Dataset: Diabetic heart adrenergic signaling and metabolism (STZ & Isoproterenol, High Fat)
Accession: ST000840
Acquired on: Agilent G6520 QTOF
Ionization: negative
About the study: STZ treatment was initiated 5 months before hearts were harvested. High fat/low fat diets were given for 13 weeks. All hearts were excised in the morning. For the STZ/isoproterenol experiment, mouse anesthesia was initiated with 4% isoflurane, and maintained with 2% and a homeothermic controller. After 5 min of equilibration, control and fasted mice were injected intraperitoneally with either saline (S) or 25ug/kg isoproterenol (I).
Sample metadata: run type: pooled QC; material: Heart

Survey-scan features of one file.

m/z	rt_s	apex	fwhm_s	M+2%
351.206	1657	1.3e3	8	-
465.268	1657	8.4e2	5	-
257.914	1658	1.3e3	9	-
321.195	1659	1.5e3	11	-
367.225	1660	1.2e3	18	-
473.266	1660	8.8e2	11	-
845.544	1662	1.1e3	13	-
332.254	1662	9.7e2	8	-
227.188	1662	8.4e2	10	-
699.293	1663	1.3e3	15	-
557.436	1664	2.4e3	42	-
777.259	1664	1.2e3	16	-
293.166	1664	1.2e3	30	-
194.898	1667	3.7e3	119	-
409.228	1667	9.4e2	9	-
437.250	1668	9.5e2	15	-
309.266	1669	1.1e3	28	-
584.334	1669	1.0e3	19	-
479.156	1670	3.2e3	20	-
807.469	1670	1.5e3	22	-
695.157	1670	8.8e2	6	-
577.118	1670	9.9e2	8	-
247.033	1670	9.1e2	33	-
862.518	1670	9.0e2	9	-
480.290	1671	1.5e3	24	-
257.912	1671	1.3e3	59	-
176.886	1671	9.1e2	22	-
262.994	1672	1.5e3	48	-
713.160	1673	3.4e3	22	73
289.044	1673	9.0e2	19	-
558.439	1674	1.2e3	51	-
407.261	1674	9.9e2	42	-
873.518	1676	1.0e3	16	-
392.273	1676	9.1e2	19	-
833.496	1677	3.2e3	82	-
603.938	1677	1.4e3	176	-
938.964	1677	8.5e2	33	-
769.483	1678	1.0e3	23	-
860.507	1679	4.8e3	52	-
779.470	1681	8.7e2	8	-
846.537	1682	2.0e3	36	-
579.118	1683	8.4e2	19	-
393.225	1684	2.4e3	16	-
808.526	1684	1.3e3	15	-
369.222	1684	1.0e3	15	-
884.507	1685	3.0e3	62	-
577.114	1685	1.3e3	18	-
445.219	1685	8.8e2	6	-
839.531	1685	8.5e2	34	-
774.127	1686	1.5e3	30	-
485.234	1686	1.2e3	33	-
791.520	1686	9.6e2	10	-
807.471	1687	1.4e3	42	-
575.096	1688	1.0e3	12	-
732.494	1688	8.6e2	23	-
973.479	1689	1.3e3	29	-
197.797	1689	8.8e2	44	-
775.125	1690	1.7e3	32	35
233.913	1690	9.4e2	14	-
773.126	1691	2.2e3	33	-
681.131	1691	1.1e3	43	-
721.471	1692	8.9e2	62	-
866.555	1692	8.6e2	5	-
806.469	1694	2.7e3	57	-
293.165	1694	8.5e2	42	-
559.451	1696	2.3e3	74	-
247.033	1696	9.1e2	35	-
391.272	1698	3.0e3	74	-
589.148	1698	1.5e3	23	-
591.147	1698	1.1e3	19	-
332.255	1699	1.6e3	53	-
289.044	1701	9.7e2	7	-
779.463	1702	1.3e3	95	-
679.132	1703	1.2e3	32	-
991.919	1703	8.9e2	137	-
640.184	1704	1.2e3	29	-
393.224	1704	9.3e2	13	-
259.908	1704	8.9e2	73	-
759.540	1704	8.7e2	19	-
858.497	1705	9.5e2	80	-
864.544	1706	2.9e3	127	-
832.501	1707	3.9e3	69	-
674.460	1707	1.1e3	47	-
462.241	1707	9.2e2	13	-
312.893	1707	9.0e2	36	-
629.520	1709	8.4e2	25	-
744.526	1711	1.0e3	57	-
461.234	1712	3.4e3	37	-
873.516	1713	2.5e3	55	-
367.228	1713	2.4e3	50	-
194.899	1713	1.9e3	21	-
392.274	1713	1.0e3	41	-
766.499	1713	9.9e2	55	-
893.578	1714	3.3e3	105	-
560.455	1715	1.1e3	59	-
369.226	1716	1.3e3	35	-
521.092	1716	1.3e3	9	-
897.542	1717	2.0e3	71	-
325.016	1718	1.0e3	69	-
701.471	1718	1.0e3	25	-
445.214	1718	8.9e2	40	-
623.326	1719	2.2e3	33	-
247.034	1720	9.6e2	39	-
798.508	1722	1.2e3	92	-
793.545	1723	1.1e3	68	-
805.470	1723	8.9e2	44	-
759.539	1724	1.2e3	8	-
848.516	1725	2.2e3	47	-
808.521	1725	2.2e3	12	-
697.149	1726	2.9e3	41	-
797.510	1726	2.4e3	113	-
949.487	1726	1.3e3	24	-
898.534	1727	1.2e3	37	-
782.473	1727	1.0e3	51	-
744.521	1727	9.1e2	10	-
673.456	1728	2.0e3	237	-
959.940	1728	1.2e3	45	-
770.503	1728	9.2e2	28	-
695.150	1729	4.6e3	41	-
896.566	1729	3.5e3	194	-
698.149	1729	1.3e3	41	-
847.521	1730	4.0e3	58	-
659.174	1730	2.4e3	31	39
849.511	1730	1.1e3	31	-
759.522	1730	1.1e3	11	-
750.494	1731	2.1e3	131	-
257.910	1732	1.1e3	12	-
769.489	1733	1.2e3	101	-
907.231	1733	8.6e2	31	-
808.510	1734	2.4e3	11	-
758.538	1734	2.0e3	114	-
211.068	1735	1.2e3	95	-
770.495	1735	9.9e2	17	-
709.202	1738	1.7e3	38	-
711.199	1738	1.1e3	35	-
732.503	1739	1.2e3	28	-
830.469	1739	1.1e3	35	-
732.493	1740	1.1e3	48	-
673.226	1740	1.0e3	25	36
728.497	1740	8.7e2	60	-
866.546	1741	1.1e3	107	-
778.503	1741	8.7e2	35	-
710.202	1742	1.1e3	38	-
208.925	1742	8.8e2	11	-
630.518	1743	1.2e3	76	-
779.473	1743	1.2e3	39	-
971.474	1744	1.3e3	25	-
795.527	1745	4.1e3	230	-
792.540	1745	2.1e3	111	-
823.533	1745	1.0e3	18	-
325.169	1745	8.7e2	9	-
862.519	1746	1.0e3	17	-
561.463	1747	1.2e3	47	-
465.109	1747	1.1e3	26	-
759.539	1748	1.2e3	81	-
259.908	1748	8.9e2	66	-
755.463	1749	9.0e2	15	-
808.518	1750	2.3e3	20	-
701.476	1751	1.1e3	71	-
784.495	1752	1.1e3	32	-
674.461	1752	1.0e3	64	-
841.546	1752	9.3e2	65	-
732.500	1753	1.2e3	18	-
913.526	1753	1.1e3	20	-
275.093	1753	8.4e2	54	-
257.912	1754	1.4e3	99	-
744.527	1754	1.2e3	79	-
770.502	1754	1.0e3	20	-
285.085	1756	9.0e2	28	-
791.503	1757	1.4e3	17	-
725.483	1757	8.7e2	56	-
327.217	1758	1.0e3	51	-
247.033	1758	8.6e2	6	-
793.543	1759	1.1e3	165	-
873.548	1759	8.5e2	9	-
194.924	1760	8.5e2	14	-
823.531	1761	9.0e2	64	-
775.511	1762	4.6e3	107	-
967.488	1762	1.1e3	19	-
561.468	1762	8.4e2	40	-
389.292	1763	1.6e3	64	-
931.498	1763	1.0e3	33	-
769.499	1763	9.5e2	9	-
330.275	1763	8.9e2	33	-
897.572	1764	1.4e3	96	-
442.118	1764	9.7e2	28	-
926.494	1765	9.1e2	45	-
761.498	1767	9.3e2	16	-
923.474	1768	2.6e3	36	-
248.962	1768	1.3e3	93	-
809.515	1769	1.5e3	40	-
810.504	1769	9.6e2	37	-
285.087	1769	8.6e2	16	-
462.239	1771	1.5e3	27	-
380.959	1771	9.1e2	88	-
461.236	1772	2.0e3	31	-
833.537	1773	8.5e2	7	-
329.273	1774	2.6e3	71	-
924.480	1775	1.4e3	36	-
211.071	1775	1.1e3	7	-
